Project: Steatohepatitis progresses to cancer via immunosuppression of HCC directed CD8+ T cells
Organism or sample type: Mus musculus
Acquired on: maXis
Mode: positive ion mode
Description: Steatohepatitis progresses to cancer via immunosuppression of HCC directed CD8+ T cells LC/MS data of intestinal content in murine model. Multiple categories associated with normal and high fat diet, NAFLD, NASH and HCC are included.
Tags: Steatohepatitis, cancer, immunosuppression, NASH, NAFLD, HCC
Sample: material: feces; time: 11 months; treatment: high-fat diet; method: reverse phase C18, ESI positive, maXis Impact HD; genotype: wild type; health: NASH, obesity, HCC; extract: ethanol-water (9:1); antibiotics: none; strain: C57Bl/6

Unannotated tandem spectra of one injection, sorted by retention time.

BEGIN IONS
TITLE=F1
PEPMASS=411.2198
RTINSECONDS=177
411.2205 999
341.1464 113
261.1591 259
234.1680 112
233.1665 400
159.0904 196
129.1017 129
121.0841 108
120.0824 749
86.0975 162
END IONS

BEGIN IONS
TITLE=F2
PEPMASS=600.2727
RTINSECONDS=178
600.2755 999
578.2716 94
529.2213 80
528.7303 109
419.1946 77
386.1566 81
385.2219 225
282.1504 86
225.1681 103
136.0782 130
END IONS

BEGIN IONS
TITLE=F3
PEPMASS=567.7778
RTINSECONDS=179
564.3594 236
549.2729 231
509.2542 297
385.2250 467
265.1527 279
235.1045 288
233.1628 227
136.0783 218
121.0853 222
120.0804 999
END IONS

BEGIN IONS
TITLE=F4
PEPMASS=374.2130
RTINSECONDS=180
374.2149 881
311.1813 285
310.6812 492
263.1364 241
247.1438 571
207.0988 236
199.1797 261
175.1269 276
120.0815 861
86.0986 999
END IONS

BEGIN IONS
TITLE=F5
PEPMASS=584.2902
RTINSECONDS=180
582.3027 208
581.8024 284
581.2988 621
523.2643 315
522.7575 439
449.2227 245
385.2210 419
266.1557 227
265.1557 679
120.0821 999
END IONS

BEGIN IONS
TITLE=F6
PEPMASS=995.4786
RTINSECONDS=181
995.4846 999
979.4694 270
810.3946 186
696.2855 168
497.1440 177
474.1908 168
292.1413 181
244.1395 195
233.1640 230
75.0467 177
END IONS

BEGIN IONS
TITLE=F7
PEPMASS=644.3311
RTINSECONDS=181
644.3371 999
642.3828 250
547.1935 236
472.2612 384
438.2841 277
364.1355 236
343.1878 352
294.1610 285
195.0836 268
120.0810 343
END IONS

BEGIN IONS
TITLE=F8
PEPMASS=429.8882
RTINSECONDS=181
429.8884 156
395.2098 217
394.7110 443
375.1975 158
294.1542 174
261.1567 203
237.1302 172
195.0879 143
129.1021 155
120.0811 999
END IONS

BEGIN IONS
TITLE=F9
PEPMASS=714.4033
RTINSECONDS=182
714.4061 999
500.2731 86
387.1885 71
385.2482 36
331.1706 37
330.1644 51
272.1579 44
254.1496 100
215.1392 290
187.1449 37
END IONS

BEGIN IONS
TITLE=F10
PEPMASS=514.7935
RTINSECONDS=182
514.7987 999
512.2902 236
503.4538 223
458.2426 210
342.2690 214
340.2623 244
227.1740 879
199.1731 321
175.1170 244
86.0974 420
END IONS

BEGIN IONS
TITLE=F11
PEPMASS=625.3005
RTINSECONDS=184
625.3044 999
622.0260 416
411.2109 166
318.1395 188
292.1325 160
274.1154 169
217.0979 162
207.1131 175
188.1093 166
187.1060 204
END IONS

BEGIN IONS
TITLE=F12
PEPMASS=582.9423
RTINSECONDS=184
582.9446 999
516.5652 429
516.2315 549
262.1101 292
247.1463 382
201.1242 729
175.1190 373
173.1225 283
136.0765 429
86.0980 390
END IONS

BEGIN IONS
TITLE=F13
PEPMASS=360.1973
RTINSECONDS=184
360.1959 850
321.2178 123
230.1526 158
229.1546 999
229.1157 278
201.1262 155
185.1620 135
183.1098 126
147.1092 126
104.0517 396
END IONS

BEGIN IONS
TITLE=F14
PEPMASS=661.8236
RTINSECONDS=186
661.8241 999
473.2545 123
316.1198 117
315.1295 206
260.2001 105
186.0900 134
182.0474 92
177.1110 90
141.0692 152
136.0753 160
END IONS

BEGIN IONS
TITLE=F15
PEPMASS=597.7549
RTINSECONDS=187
597.7555 999
595.3141 44
566.7573 46
501.9027 50
501.2259 49
500.8880 90
412.1768 45
283.1451 136
136.0755 146
120.0819 91
END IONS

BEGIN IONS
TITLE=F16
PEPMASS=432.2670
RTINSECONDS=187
432.2645 999
430.2383 288
328.1870 178
249.1625 185
216.1209 155
215.1049 158
147.1153 124
136.0769 638
123.1186 112
86.0984 594
END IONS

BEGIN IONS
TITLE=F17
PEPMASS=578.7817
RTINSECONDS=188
578.7824 447
570.7737 330
570.2703 312
401.1722 241
331.1646 206
283.1456 245
217.1194 999
201.1243 353
136.0752 319
120.0804 483
END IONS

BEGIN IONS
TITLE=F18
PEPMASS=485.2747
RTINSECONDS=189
485.2746 246
460.2354 100
373.2093 167
372.6921 412
372.1908 999
256.1436 74
227.1766 359
227.1000 55
199.1793 339
86.0979 227
END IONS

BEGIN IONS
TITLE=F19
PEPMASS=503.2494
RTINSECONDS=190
501.2302 548
500.8956 244
445.1995 281
288.1184 309
265.1541 543
229.1204 304
187.1056 447
120.0811 999
118.0855 488
86.0975 272
END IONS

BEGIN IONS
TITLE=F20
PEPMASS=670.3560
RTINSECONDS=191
670.3492 999
667.3301 140
557.2765 194
485.2601 164
484.2529 167
397.2226 164
371.1599 156
256.1447 135
211.1457 307
187.1095 164
END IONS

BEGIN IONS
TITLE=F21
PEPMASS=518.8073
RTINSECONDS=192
518.8073 999
510.3010 174
509.8014 504
507.4882 53
498.4967 53
445.2461 67
230.1140 57
147.1127 130
120.0796 145
86.0981 68
END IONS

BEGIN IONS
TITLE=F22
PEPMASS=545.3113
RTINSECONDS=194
545.3164 999
543.3280 154
527.0078 192
526.5037 207
510.0028 178
498.4978 301
233.1643 162
159.0938 164
136.0749 154
120.0813 291
END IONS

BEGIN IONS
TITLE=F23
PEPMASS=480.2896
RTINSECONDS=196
480.2890 999
440.2837 113
430.7516 129
327.2020 206
287.1482 117
217.1186 153
213.1589 727
185.1653 803
120.0800 135
86.0974 219
END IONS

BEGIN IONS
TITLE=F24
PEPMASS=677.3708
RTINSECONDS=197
677.3752 999
675.3711 356
675.3070 275
674.3224 417
586.3167 295
585.8057 283
444.2187 267
284.1382 392
256.1415 449
125.0715 299
END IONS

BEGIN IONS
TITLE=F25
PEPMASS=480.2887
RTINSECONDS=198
480.2889 999
477.8173 101
477.7659 122
477.3080 109
327.2007 217
227.1751 134
213.1595 195
199.1869 98
185.1676 405
86.0957 99
END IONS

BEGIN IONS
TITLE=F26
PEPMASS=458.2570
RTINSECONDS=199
458.2589 620
403.2547 249
401.1785 175
351.7106 305
351.2111 811
272.1725 268
215.1012 407
187.1080 999
175.1190 212
159.0926 519
END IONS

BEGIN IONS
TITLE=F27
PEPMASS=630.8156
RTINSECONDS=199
630.8175 999
614.2407 225
477.0898 234
469.2355 211
443.2104 244
229.1148 263
227.0996 211
136.0749 249
130.0641 220
86.0955 239
END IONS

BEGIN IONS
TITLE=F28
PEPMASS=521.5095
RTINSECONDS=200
519.3211 161
519.2364 258
507.4993 860
498.4965 999
482.4252 164
408.2058 148
261.1540 171
261.1225 171
120.0777 226
86.0974 297
END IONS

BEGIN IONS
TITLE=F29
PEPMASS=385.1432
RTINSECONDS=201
305.1796 92
304.9307 98
304.1747 284
303.1699 642
181.1031 101
180.1004 999
136.0750 96
135.1055 94
124.0746 112
116.0719 238
END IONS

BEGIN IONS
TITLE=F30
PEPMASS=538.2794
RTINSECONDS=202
538.2741 427
507.4964 277
498.4944 999
438.2380 205
359.1794 173
314.1722 166
288.1997 264
201.0877 305
173.0907 321
86.0960 186
END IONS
